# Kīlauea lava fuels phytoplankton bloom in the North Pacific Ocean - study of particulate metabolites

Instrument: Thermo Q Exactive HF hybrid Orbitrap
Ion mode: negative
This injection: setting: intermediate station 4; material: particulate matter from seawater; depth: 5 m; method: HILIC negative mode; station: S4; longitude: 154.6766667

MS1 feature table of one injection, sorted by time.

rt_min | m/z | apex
9.37 | 173.0814 | 9.8e4
9.37 | 102.0550 | 8.8e4
9.37 | 84.0079 | 8.7e4
9.37 | 283.6296 | 8.0e4
9.37 | 199.1700 | 6.9e4
9.37 | 150.9374 | 6.6e4
9.37 | 258.7332 | 6.0e4
9.39 | 213.7836 | 1.8e5
9.39 | 192.9719 | 9.3e4
9.40 | 176.8168 | 3.1e5
9.40 | 194.9055 | 1.5e5
9.40 | 142.0865 | 9.7e4
9.40 | 60.9741 | 9.1e4
9.40 | 211.7862 | 8.7e4
9.40 | 169.0976 | 8.1e4
9.42 | 215.7813 | 1.5e5
9.42 | 60.9572 | 1.1e5
9.42 | 176.9561 | 6.7e4
9.43 | 148.9610 | 2.2e5
9.43 | 180.8125 | 2.1e5
9.43 | 414.1638 | 1.8e5
9.45 | 195.8107 | 3.4e5
9.45 | 199.8046 | 1.5e5
9.45 | 89.0233 | 8.8e4
9.45 | 88.0030 | 6.1e4
9.46 | 61.0270 | 1.8e5
9.46 | 335.0176 | 1.6e5
9.46 | 115.0391 | 8.9e4
9.46 | 101.0233 | 8.5e4
9.46 | 60.9753 | 6.8e4
9.48 | 333.0197 | 1.9e5
9.48 | 150.9497 | 1.5e5
9.48 | 173.8283 | 9.7e4
9.49 | 60.8695 | 2.9e5
9.49 | 112.9981 | 6.0e4
9.49 | 211.2818 | 5.7e4
9.49 | 212.8723 | 4.3e4
9.51 | 152.9470 | 1.1e5
9.51 | 96.9837 | 7.5e4
9.51 | 138.8744 | 7.3e4
9.52 | 60.9666 | 1.2e5
9.52 | 311.0395 | 9.2e4
9.54 | 215.0328 | 2.0e5
9.54 | 138.8592 | 1.5e5
9.54 | 299.0988 | 1.2e5
9.54 | 134.8967 | 7.4e4
9.54 | 239.1401 | 7.1e4
9.56 | 166.9273 | 9.7e4
9.56 | 227.7389 | 9.6e4
9.56 | 137.9396 | 8.5e4
9.56 | 275.0628 | 8.3e4
9.56 | 226.9069 | 6.1e4
9.57 | 170.8326 | 1.6e5
9.57 | 172.8298 | 9.3e4
9.57 | 217.0296 | 8.7e4
9.57 | 61.0098 | 8.3e4
9.57 | 151.9505 | 6.8e4
9.57 | 182.9297 | 6.8e4
9.59 | 171.8309 | 3.1e5
9.59 | 135.8939 | 1.8e5
9.59 | 258.8371 | 5.1e4
9.59 | 238.1282 | 4.4e4
9.60 | 208.9402 | 7.4e4
9.62 | 159.9047 | 2.8e5
9.62 | 168.8356 | 1.2e5
9.63 | 247.0607 | 4.6e4
9.63 | 156.9958 | 4.4e4
9.65 | 130.9827 | 4.7e4
9.66 | 228.9045 | 6.6e4
9.66 | 210.9376 | 5.7e4
9.66 | 176.8583 | 5.4e4
9.68 | 245.0863 | 1.2e5
9.71 | 87.0076 | 6.5e4
9.72 | 181.0475 | 1.4e5
9.72 | 61.0271 | 1.3e5
9.72 | 168.8316 | 1.0e5
9.72 | 130.9563 | 7.0e4
9.74 | 214.0808 | 1.5e5
9.74 | 61.0359 | 9.0e4
9.74 | 78.9657 | 8.3e4
9.77 | 166.9331 | 9.7e4
9.77 | 259.9602 | 9.3e4
9.77 | 138.0412 | 6.1e4
9.77 | 202.0134 | 5.9e4
9.78 | 136.8798 | 1.2e5
9.78 | 146.9697 | 7.3e4
9.78 | 160.8414 | 5.6e4
9.80 | 166.8348 | 2.1e5
9.80 | 173.0813 | 1.3e5
9.80 | 164.9359 | 9.4e4
9.80 | 180.0661 | 8.6e4
9.80 | 261.9574 | 6.7e4
9.80 | 71.0126 | 6.6e4
9.80 | 104.9852 | 5.2e4
9.81 | 60.8695 | 1.9e5
9.81 | 110.9334 | 1.1e5
9.81 | 88.0029 | 5.1e4
9.81 | 135.0059 | 4.8e4
9.83 | 61.0034 | 7.6e4
9.83 | 276.9322 | 7.4e4
9.84 | 207.8464 | 1.3e5
9.84 | 61.0271 | 9.7e4
9.84 | 162.8383 | 6.0e4
9.84 | 182.8563 | 5.4e4
9.86 | 136.8797 | 2.2e5
9.86 | 186.8907 | 8.6e4
9.86 | 211.9310 | 7.8e4
9.86 | 190.9000 | 6.1e4
9.87 | 172.8410 | 3.2e5
9.87 | 120.9538 | 2.0e5
9.87 | 113.9228 | 1.7e5
9.87 | 124.0064 | 9.7e4
9.87 | 96.9534 | 7.6e4
9.87 | 188.9030 | 6.3e4
9.89 | 208.8429 | 3.3e5
9.89 | 230.9040 | 2.8e5
9.89 | 93.9596 | 1.4e5
9.89 | 214.0813 | 1.4e5
9.89 | 174.8604 | 9.2e4
9.89 | 149.0448 | 6.0e4
9.89 | 128.9179 | 5.7e4
9.90 | 60.9830 | 3.5e5
9.90 | 108.9364 | 2.9e5
9.90 | 232.9013 | 1.6e5
9.90 | 152.9951 | 1.2e5
9.90 | 95.9566 | 6.7e4
9.90 | 290.9063 | 4.5e4
9.90 | 222.9700 | 4.3e4
9.92 | 186.8822 | 2.9e5
9.92 | 209.9339 | 2.0e5
9.92 | 156.9963 | 4.6e4
9.92 | 152.8714 | 4.5e4
9.94 | 312.9088 | 3.3e5
9.94 | 204.8485 | 2.7e5
9.94 | 176.8361 | 2.7e5
9.94 | 309.8613 | 1.1e5
9.94 | 178.8333 | 9.4e4
9.94 | 175.8394 | 7.9e4
9.94 | 109.0397 | 5.4e4
9.94 | 173.8419 | 5.2e4
9.94 | 324.8379 | 4.4e4
9.94 | 202.8600 | 3.9e4
9.95 | 205.8492 | 1.1e5
9.95 | 332.9167 | 8.2e4
9.95 | 157.0360 | 7.7e4
9.95 | 257.9252 | 6.9e4
9.95 | 293.1763 | 5.2e4
9.97 | 270.7597 | 9.4e4
9.97 | 171.9138 | 7.0e4
9.97 | 204.8569 | 5.4e4
9.98 | 154.9466 | 3.2e5
9.98 | 233.9243 | 2.5e5
9.98 | 310.8573 | 2.2e5
9.98 | 258.9213 | 2.0e5
9.98 | 306.8631 | 1.9e5
9.98 | 216.9341 | 1.4e5
9.98 | 187.8829 | 1.0e5
9.98 | 212.9283 | 7.3e4
9.98 | 87.0076 | 6.5e4
9.98 | 137.9396 | 5.8e4
9.98 | 231.8038 | 5.6e4
9.98 | 116.9166 | 5.0e4
10.00 | 310.9026 | 2.2e5
10.00 | 330.9195 | 1.9e5
10.00 | 336.8993 | 1.3e5
10.00 | 311.9125 | 8.8e4
10.00 | 270.8988 | 8.5e4
10.00 | 182.8611 | 5.2e4
10.01 | 136.8799 | 3.6e5
10.01 | 171.0657 | 3.3e5
10.01 | 287.9119 | 2.2e5
10.01 | 234.9217 | 1.7e5
10.01 | 60.8694 | 1.4e5
10.01 | 314.9060 | 1.2e5
10.01 | 85.0283 | 5.6e4
10.01 | 269.1148 | 5.1e4
10.03 | 127.0755 | 1.6e5
10.03 | 284.7683 | 8.3e4
10.03 | 125.8992 | 6.1e4
10.03 | 626.1571 | 6.0e4
10.03 | 101.0233 | 5.6e4
10.03 | 326.8476 | 5.3e4
10.03 | 128.5148 | 4.8e4
10.04 | 364.8897 | 2.2e5
10.04 | 268.9019 | 1.8e5
10.04 | 170.9963 | 1.3e5
10.04 | 184.8936 | 1.1e5
10.06 | 106.0400 | 3.6e5
10.06 | 122.9511 | 9.7e4
10.06 | 289.9090 | 8.8e4
10.06 | 216.8563 | 8.5e4
10.07 | 318.7352 | 3.4e5
10.07 | 60.9832 | 2.6e5
10.07 | 324.7268 | 1.5e5
10.07 | 178.8583 | 9.9e4
10.07 | 127.0503 | 9.2e4
10.07 | 292.8683 | 6.6e4
10.09 | 120.9538 | 2.4e5
10.09 | 323.7303 | 1.1e5
10.09 | 61.0017 | 1.1e5
10.09 | 212.8617 | 1.0e5
10.09 | 189.8802 | 9.6e4
10.09 | 257.9394 | 8.8e4
10.11 | 322.7295 | 3.1e5
10.11 | 187.0971 | 3.0e5
10.11 | 316.7382 | 1.4e5
10.11 | 250.9220 | 1.1e5
10.11 | 172.9104 | 9.5e4
10.11 | 169.9167 | 8.4e4
10.11 | 112.9982 | 6.4e4
10.11 | 128.5151 | 5.7e4
10.11 | 202.8600 | 5.3e4
10.12 | 319.7361 | 1.4e5
10.12 | 306.8714 | 8.8e4
10.12 | 244.7838 | 7.5e4
10.12 | 176.8583 | 5.5e4
10.12 | 191.8772 | 5.3e4
10.12 | 317.7390 | 5.3e4
10.12 | 141.0006 | 5.0e4
10.12 | 346.8809 | 4.8e4
10.14 | 240.7898 | 2.1e5
10.14 | 321.7332 | 1.4e5
10.14 | 308.8687 | 1.0e5
10.14 | 115.9199 | 6.7e4
10.14 | 368.8488 | 6.5e4
10.14 | 605.5180 | 6.0e4
10.15 | 170.9131 | 2.3e5
10.15 | 248.9250 | 1.5e5
10.15 | 214.8589 | 1.2e5
10.15 | 605.5424 | 6.1e4
10.17 | 238.7926 | 1.0e5
10.17 | 334.7128 | 6.7e4
10.18 | 167.0579 | 1.2e5
10.18 | 282.7711 | 7.9e4
10.18 | 338.7067 | 6.3e4
10.18 | 234.9293 | 4.1e4
10.18 | 395.9522 | 4.0e4
10.20 | 160.8413 | 3.4e5
10.20 | 195.8106 | 3.2e5
10.20 | 302.0291 | 2.9e5
10.20 | 433.9258 | 2.8e5
10.20 | 292.8919 | 2.2e5
10.20 | 311.1618 | 1.9e5
10.20 | 158.9082 | 1.6e5
10.20 | 130.5032 | 8.2e4
10.20 | 280.0599 | 6.8e4
10.20 | 245.0793 | 6.5e4
10.20 | 312.8998 | 6.4e4
10.20 | 137.8908 | 4.7e4
10.22 | 341.9999 | 3.1e5
10.22 | 431.9289 | 2.0e5
10.22 | 200.0926 | 1.9e5
10.22 | 245.0435 | 1.5e5
10.22 | 182.0817 | 1.4e5
10.22 | 168.0659 | 1.1e5
10.22 | 336.7101 | 8.6e4
10.22 | 346.8800 | 7.8e4
10.22 | 87.0076 | 6.9e4
10.22 | 169.0976 | 6.1e4
10.22 | 196.8012 | 6.0e4
10.22 | 204.8570 | 4.9e4
10.23 | 190.8766 | 2.1e5
10.23 | 242.7868 | 1.6e5
10.23 | 226.0721 | 1.3e5
10.23 | 366.8869 | 1.2e5
10.23 | 227.7402 | 9.1e4
10.23 | 210.0593 | 6.9e4
10.25 | 168.9159 | 2.5e5
10.25 | 180.8590 | 1.2e5
10.25 | 290.8713 | 1.0e5
10.25 | 247.0406 | 7.2e4
10.25 | 365.8894 | 5.1e4
10.25 | 252.9421 | 4.3e4
10.26 | 61.0011 | 9.8e4
10.26 | 177.8594 | 8.1e4
10.26 | 348.8693 | 4.9e4
10.26 | 79.9561 | 4.8e4
10.28 | 168.0329 | 6.9e4
10.28 | 138.0188 | 5.4e4
10.29 | 128.5153 | 1.0e5
10.29 | 194.8035 | 9.9e4
10.29 | 132.8570 | 5.1e4
10.29 | 311.9023 | 4.7e4
10.31 | 248.0545 | 3.5e5
10.31 | 107.0352 | 1.4e5
10.31 | 60.9568 | 4.9e4
10.32 | 370.8694 | 1.5e5
10.32 | 213.0729 | 7.6e4
10.32 | 442.8674 | 7.2e4
10.32 | 257.9251 | 5.2e4
10.32 | 293.8914 | 4.9e4
10.34 | 135.9202 | 8.1e4
10.34 | 182.8610 | 4.8e4
10.35 | 292.8685 | 6.9e4
10.37 | 227.7373 | 8.4e4
10.37 | 202.8599 | 4.8e4
10.39 | 181.0713 | 2.2e5
10.39 | 137.8909 | 4.8e4
10.40 | 96.9210 | 1.0e5
10.40 | 161.0450 | 4.4e4
10.40 | 605.5190 | 4.2e4
10.43 | 113.9228 | 3.0e5
10.43 | 143.0452 | 7.3e4
10.45 | 357.9556 | 4.5e4
10.45 | 132.4919 | 4.4e4
10.46 | 87.0076 | 6.2e4
10.46 | 430.8360 | 4.1e4
10.48 | 306.8808 | 5.7e4
10.49 | 187.0608 | 1.9e5
10.49 | 116.9166 | 7.7e4
10.49 | 140.0012 | 6.9e4
10.49 | 99.0077 | 4.6e4
10.51 | 293.8917 | 5.0e4
10.51 | 204.8571 | 4.0e4
10.52 | 283.1304 | 8.9e4
10.52 | 308.8780 | 6.0e4
10.52 | 139.9209 | 5.4e4
10.56 | 130.5036 | 1.2e5
10.59 | 93.9220 | 8.7e4
10.59 | 154.8975 | 5.4e4
10.59 | 202.8281 | 4.9e4
10.60 | 115.9199 | 6.6e4
10.60 | 130.9989 | 5.5e4
10.60 | 75.0076 | 5.4e4
10.60 | 72.9919 | 4.7e4
10.62 | 336.8991 | 6.8e4
10.64 | 130.5035 | 1.3e5
10.64 | 128.5153 | 1.1e5
10.64 | 61.0010 | 6.3e4
10.64 | 132.9141 | 5.3e4
10.65 | 128.9183 | 1.2e5
10.65 | 132.8570 | 7.8e4
10.65 | 204.8252 | 7.1e4
10.65 | 168.8315 | 5.7e4
10.65 | 312.7293 | 4.6e4
10.65 | 257.9253 | 4.2e4
10.65 | 128.7833 | 4.2e4
10.65 | 128.9993 | 4.1e4
10.67 | 108.9009 | 6.7e4
10.67 | 127.8966 | 4.2e4
10.68 | 128.5151 | 9.7e4
10.68 | 217.0297 | 9.3e4
10.68 | 172.8298 | 3.5e4
10.70 | 215.0327 | 2.6e5
10.70 | 167.0125 | 2.5e5
10.70 | 355.9852 | 6.4e4
10.70 | 311.9124 | 3.0e4
10.72 | 385.0662 | 6.7e4
10.73 | 265.1197 | 1.5e5
10.73 | 407.0006 | 6.4e4
10.73 | 177.8596 | 5.6e4
10.75 | 283.1305 | 2.7e5
10.76 | 168.0176 | 2.1e5
10.76 | 184.0069 | 2.0e5
10.76 | 99.9247 | 1.1e5
10.76 | 187.8830 | 4.1e4
10.78 | 260.9443 | 1.5e5
10.78 | 124.0143 | 1.4e5
10.78 | 262.9414 | 1.1e5
10.78 | 166.0126 | 4.9e4
10.78 | 203.0922 | 4.6e4
10.79 | 286.1068 | 2.2e5
10.79 | 288.1038 | 8.2e4
10.79 | 130.7487 | 4.0e4
10.79 | 233.1546 | 3.8e4
10.81 | 314.9059 | 6.3e4
10.82 | 236.1141 | 2.6e5
10.82 | 398.9096 | 2.0e5
10.82 | 302.9896 | 1.9e5
10.82 | 517.9901 | 7.6e4
10.82 | 313.9088 | 3.7e4
10.84 | 198.9539 | 1.9e5
10.84 | 342.9609 | 6.8e4
10.84 | 397.9143 | 6.0e4
10.84 | 129.0266 | 3.7e4
10.86 | 338.9664 | 2.7e5
10.86 | 340.9636 | 1.9e5
10.86 | 167.0125 | 1.8e5
10.86 | 396.9127 | 1.3e5
10.86 | 304.9870 | 1.0e5
10.86 | 135.9202 | 7.9e4
10.86 | 358.9805 | 5.1e4
10.87 | 260.0780 | 1.2e5
10.87 | 331.4805 | 1.2e5
10.87 | 697.3311 | 1.1e5
10.87 | 500.3225 | 1.1e5
10.87 | 314.7263 | 7.0e4
10.87 | 137.9174 | 5.4e4
10.89 | 802.6736 | 6.1e4
10.89 | 173.0813 | 5.4e4
10.90 | 197.9729 | 3.6e5
10.90 | 172.9574 | 2.5e5
10.90 | 837.3416 | 2.2e5
10.90 | 836.6770 | 2.0e5
10.90 | 292.8919 | 1.8e5
10.90 | 163.0428 | 1.8e5
10.90 | 301.9831 | 1.8e5
10.90 | 128.5154 | 1.5e5
10.90 | 364.8899 | 1.4e5
10.90 | 246.9826 | 1.3e5
